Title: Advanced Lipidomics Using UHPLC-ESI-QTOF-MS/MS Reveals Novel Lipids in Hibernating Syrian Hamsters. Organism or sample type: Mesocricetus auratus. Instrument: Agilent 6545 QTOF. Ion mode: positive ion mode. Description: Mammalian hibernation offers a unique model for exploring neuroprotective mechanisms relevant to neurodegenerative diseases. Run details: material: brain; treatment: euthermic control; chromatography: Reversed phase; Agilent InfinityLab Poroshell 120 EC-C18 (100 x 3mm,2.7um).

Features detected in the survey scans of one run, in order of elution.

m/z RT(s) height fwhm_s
367.269 71 9.3e2 65
460.373 71 6.2e2 36
389.258 72 7.8e2 13
147.114 73 7.2e2 43
202.886 73 6.6e2 32
401.348 74 1.3e3 5
208.133 74 8.6e2 55
272.258 74 7.3e2 8
295.206 75 7.8e2 7
382.283 75 5.5e2 18
383.268 75 5.4e2 8
305.000 76 1.1e3 67
303.232 76 8.6e2 13
327.078 76 7.2e2 4
240.232 76 5.5e2 9
325.229 76 5.5e2 29
383.329 76 5.5e2 86
230.248 77 2.1e3 5
254.138 77 1.5e3 77
403.317 77 1.4e3 15
223.064 77 9.4e2 5
446.394 77 8.4e2 10
352.320 77 6.6e2 10
386.326 77 6.1e2 15
401.282 77 5.4e2 11
428.384 78 2.1e3 8
157.080 78 8.9e2 37
295.226 78 6.2e2 11
327.252 79 1.3e3 12
345.263 79 5.7e2 7
115.093 79 5.4e2 33
444.379 81 2.3e3 14
495.426 81 2.1e3 4
337.197 81 5.5e2 13
408.308 81 5.4e2 10
400.353 82 5.8e2 10
426.369 83 2.5e3 12
301.284 83 1.3e3 5
297.243 83 1.1e3 5
355.294 83 6.3e2 8
270.315 84 3.6e3 5
442.361 84 1.2e3 16
368.315 84 1.0e3 11
324.228 84 8.0e2 88
279.232 84 6.7e2 8
250.144 85 1.2e3 137
414.321 85 7.1e2 7
285.290 87 7.7e2 5
323.212 89 2.3e3 5
381.265 89 2.1e3 4
160.025 89 8.0e2 4
382.275 89 6.8e2 4
288.253 90 6.8e2 6
252.159 91 8.6e2 100
149.100 91 6.8e2 63
256.300 92 1.7e3 6
210.113 92 7.7e2 78
228.900 93 6.5e2 94
336.311 94 6.7e2 14
180.978 94 5.6e2 132
356.326 94 5.4e2 12
170.118 94 5.3e2 43
114.092 95 4.2e3 216
149.023 95 3.0e3 7
279.159 96 1.0e3 7
354.311 96 6.1e2 6
297.082 98 1.3e3 3
592.265 99 2.3e3 5
614.247 99 1.0e3 5
398.313 100 4.2e3 519
442.360 100 1.3e3 5
532.385 100 6.9e2 4
603.292 101 1.1e3 4
273.185 101 8.5e2 16
415.320 101 7.0e2 4
198.993 101 6.9e2 9
357.299 102 1.6e3 7
397.291 102 6.6e2 10
546.281 102 6.5e2 12
301.222 102 5.4e2 45
274.274 103 2.9e3 5
371.327 103 2.3e3 6
397.294 103 9.5e2 10
488.356 103 7.1e2 5
355.284 104 4.9e3 8
373.295 104 1.7e3 4
236.128 104 1.6e3 128
281.247 104 8.4e2 11
396.280 104 6.7e2 9
284.888 104 5.6e2 53
230.248 105 1.6e3 7
456.285 105 6.0e2 59
228.179 106 1.4e3 134
444.332 106 7.3e2 5
658.473 106 6.8e2 4
854.581 106 6.0e2 5
379.404 107 1.2e3 5
416.337 107 1.0e3 5
468.308 107 1.0e3 4
392.314 107 7.5e2 11
810.556 108 1.2e3 8
316.235 108 1.1e3 63
370.331 108 9.7e2 19
614.448 108 8.6e2 4
122.054 108 7.7e2 58
206.915 109 9.9e2 194
140.002 109 7.5e2 103
103.955 109 6.1e2 121
186.912 110 2.1e3 82
766.531 110 1.4e3 6
252.123 110 9.0e2 106
428.384 111 4.5e3 14
570.421 111 7.7e2 4
352.319 111 5.3e2 13
403.233 112 2.3e3 130
722.506 112 2.2e3 7
268.915 112 6.8e2 65
215.176 112 5.9e2 97
288.290 113 2.7e3 7
377.329 113 6.5e2 68
526.395 114 6.6e2 6
678.478 115 2.3e3 7
298.274 115 1.4e3 6
280.263 115 6.6e2 5
226.134 116 1.4e3 112
372.346 116 1.1e3 5
472.342 117 1.2e3 4
482.369 117 5.4e2 4
634.452 118 2.9e3 6
329.316 119 6.7e2 4
164.930 120 3.0e3 95
442.337 120 2.3e3 236
590.426 121 3.1e3 6
390.320 121 1.7e3 5
395.276 121 1.6e3 6
555.293 122 1.0e3 5
142.948 122 8.4e2 57
397.294 122 5.9e2 10
325.229 122 5.5e2 57
548.274 123 2.9e3 5
452.277 123 1.6e3 6
570.256 123 1.5e3 4
864.625 123 1.2e3 4
382.342 123 7.3e2 12
572.297 123 6.1e2 5
114.111 123 5.9e2 15
546.399 124 3.1e3 5
174.149 124 5.4e2 88
225.196 124 5.4e2 36
456.285 125 1.1e3 7
498.282 125 7.9e2 4
590.321 126 2.6e3 5
820.599 126 1.5e3 5
398.232 126 1.2e3 6
286.232 126 1.1e3 152
626.392 126 9.1e2 4
333.300 126 5.8e2 14
546.257 127 1.2e3 5
465.357 128 3.1e3 7
502.374 128 2.6e3 6
407.301 128 2.5e3 6
264.159 128 5.7e2 82
336.311 128 5.5e2 24
332.964 129 2.4e3 4
776.572 129 2.2e3 5
178.123 129 1.6e3 171
433.329 129 1.1e3 5
566.322 130 3.9e3 5
602.393 130 1.6e3 5
100.113 130 9.0e2 141
409.320 130 8.5e2 14
339.289 130 7.8e2 5
211.144 130 6.6e2 110
272.295 131 3.8e3 6
732.546 131 3.3e3 5
458.348 131 2.0e3 6
482.323 131 1.4e3 4
758.203 131 1.3e3 4
652.259 131 1.2e3 5
690.216 131 8.4e2 4
157.141 131 8.1e2 29
564.245 131 7.7e2 4
612.244 131 7.1e2 5
668.231 131 6.1e2 4
592.239 131 5.7e2 5
712.194 131 5.5e2 5
426.369 132 4.5e3 7
435.266 132 7.3e2 51
368.316 133 1.4e3 7
441.193 133 1.0e3 4
587.406 133 5.3e2 6
688.520 134 4.4e3 5
455.349 134 6.9e2 27
414.320 135 1.1e3 6
734.204 135 8.6e2 4
666.214 135 7.6e2 4
588.244 135 6.7e2 4
497.424 135 6.6e2 52
169.133 135 5.9e2 84
546.257 136 5.3e3 4
628.260 136 1.1e3 4
644.231 136 6.2e2 4
285.334 137 7.7e2 14
124.025 137 6.9e2 102
463.131 138 1.9e3 4
371.101 138 1.7e3 5
223.064 138 1.5e3 5
297.082 138 1.5e3 5
445.119 138 1.3e3 5
372.103 138 7.5e2 4
574.314 138 5.3e2 5
478.293 139 1.5e3 5
459.344 140 2.8e3 8
401.292 140 1.5e3 8
455.299 140 1.1e3 7
493.293 140 8.2e2 4
442.400 140 6.0e2 13
285.229 141 4.7e3 386
388.317 141 3.1e3 6
332.330 141 2.1e3 23
382.281 141 6.3e2 126
262.981 142 7.4e2 85
508.339 142 6.7e2 6
109.102 143 5.5e2 44
407.257 144 1.1e3 4
570.356 144 6.8e2 8
475.339 144 6.3e2 4
417.287 144 5.7e2 6
518.322 145 3.2e3 4
373.211 145 2.7e3 5
346.274 145 2.1e3 5
351.229 145 1.7e3 5
413.204 145 1.4e3 5
554.393 145 1.1e3 4
368.315 145 1.1e3 7
479.175 145 9.1e2 4
457.188 145 9.0e2 4
561.159 145 8.1e2 5
459.379 145 7.9e2 4
493.168 145 7.8e2 5
158.997 145 6.4e2 46
600.325 145 6.4e2 4
449.197 145 5.8e2 4
301.222 145 5.3e2 48
332.322 146 3.4e3 4
455.214 146 1.7e3 5
367.200 146 9.8e2 4
317.247 146 9.3e2 7
504.308 146 7.5e2 4
263.081 149 5.9e2 84
496.421 150 1.9e3 87
528.309 150 1.5e3 8
140.069 150 7.3e2 55
454.293 151 4.0e3 4
298.274 151 1.8e3 6
399.357 151 1.4e3 10
476.275 151 9.3e2 4
498.256 151 5.6e2 4
334.223 151 5.4e2 48
282.279 152 4.3e3 7
546.354 152 1.1e3 6
342.336 152 7.4e2 6
457.410 152 5.4e2 25
356.326 153 6.3e2 11
570.355 154 2.5e3 5
407.336 154 7.0e2 7
376.319 155 2.3e3 4
431.215 155 1.7e3 4
322.273 155 1.1e3 8
258.181 155 9.8e2 123
384.356 155 8.8e2 15
544.338 156 2.9e3 4
349.211 156 2.4e3 5
395.305 156 2.3e3 5
409.321 156 1.9e3 5
443.305 156 1.7e3 8
580.409 156 1.7e3 4
423.336 156 1.6e3 7
429.289 156 1.5e3 9
534.297 156 9.2e2 5
638.280 156 8.0e2 4
389.204 156 7.7e2 4
471.208 156 6.7e2 4
415.273 156 6.2e2 8
600.324 157 3.4e3 6
504.309 157 1.8e3 7
363.310 157 1.4e3 6
560.310 157 9.2e2 5
392.313 157 8.8e2 12
143.126 157 8.6e2 19
478.330 157 7.6e2 5
540.303 157 5.9e2 4
622.306 157 5.8e2 4
380.337 158 3.6e3 7
490.349 158 8.7e2 7
421.360 158 6.9e2 10
166.086 158 5.6e2 124
476.373 159 1.4e3 5
550.290 159 1.4e3 5
435.266 159 8.2e2 27
572.370 160 8.7e2 4
341.209 160 7.5e2 8
572.271 160 7.1e2 4
342.265 160 5.3e2 95
325.235 161 4.0e3 5
302.305 161 3.8e3 6
374.303 161 1.7e3 5
316.321 161 1.5e3 9
476.275 162 4.6e3 5
498.257 162 2.4e3 5
502.290 162 2.4e3 6
524.272 162 1.3e3 5
319.284 162 1.0e3 12
423.341 162 8.0e2 22
580.260 162 5.5e2 4
368.352 163 1.7e3 6
430.343 163 1.7e3 5
240.153 163 5.6e2 70
372.289 164 1.1e3 4
327.381 165 8.2e2 60
192.138 165 6.2e2 78
114.110 165 5.4e2 7
275.258 166 1.2e3 6
552.306 166 1.1e3 5
574.286 166 6.7e2 5
336.311 166 6.0e2 29
327.231 166 5.8e2 4
580.408 167 5.2e3 5
626.340 167 2.3e3 5
370.272 167 1.1e3 5
409.272 167 5.7e2 6
566.320 167 5.4e2 4
504.309 168 1.3e3 7
324.290 168 1.2e3 5
361.223 168 8.5e2 45
572.371 169 4.4e3 5
382.342 169 9.2e2 5
196.129 169 5.4e2 23
282.279 170 1.6e3 6
524.272 172 5.3e3 5
583.324 172 4.0e3 4
606.275 172 1.1e3 5
623.316 172 1.1e3 4
462.292 172 1.1e3 10
566.261 172 5.8e2 4
116.144 172 5.4e2 33
712.219 173 1.2e3 5
526.313 175 5.3e3 6
552.306 175 2.9e3 4
574.288 175 1.5e3 4
548.296 175 1.5e3 6
377.327 175 1.1e3 11
570.278 175 1.0e3 5
674.462 175 1.0e3 4
592.260 175 6.6e2 5
315.253 176 2.0e3 4
510.355 176 1.6e3 5
373.306 176 1.1e3 4
385.179 177 7.6e2 100
425.266 178 5.1e3 4
420.311 178 4.1e3 4
403.284 178 1.2e3 4
441.240 178 8.4e2 4
484.447 179 6.9e2 4
115.093 179 5.7e2 95
466.368 179 5.6e2 39
435.333 180 2.1e3 5
493.386 180 1.9e3 6
548.371 180 1.2e3 5
804.603 180 7.0e2 8
461.360 180 6.9e2 8
416.348 182 2.7e3 5
510.355 182 2.7e3 6
760.577 182 1.0e3 6
414.404 182 9.4e2 11
552.331 182 5.7e2 5
409.330 183 4.5e3 5
431.313 183 7.5e2 4
482.366 183 5.7e2 5
467.384 184 4.3e3 4
401.266 184 3.2e3 5
412.389 184 2.5e3 8
537.149 184 2.1e3 5
519.138 184 1.3e3 4
396.311 184 1.0e3 4
448.365 184 9.2e2 6
379.282 184 7.7e2 12
461.286 185 2.9e3 9
460.281 185 1.9e3 4
716.551 185 1.3e3 7
223.064 185 1.1e3 4
482.262 185 8.6e2 5
419.275 185 7.3e2 39
281.247 185 5.4e2 18
423.337 186 1.3e3 6
506.324 186 1.1e3 10
338.342 186 5.7e2 8
404.236 187 6.4e2 85
672.525 188 2.0e3 7
468.309 189 9.0e2 5
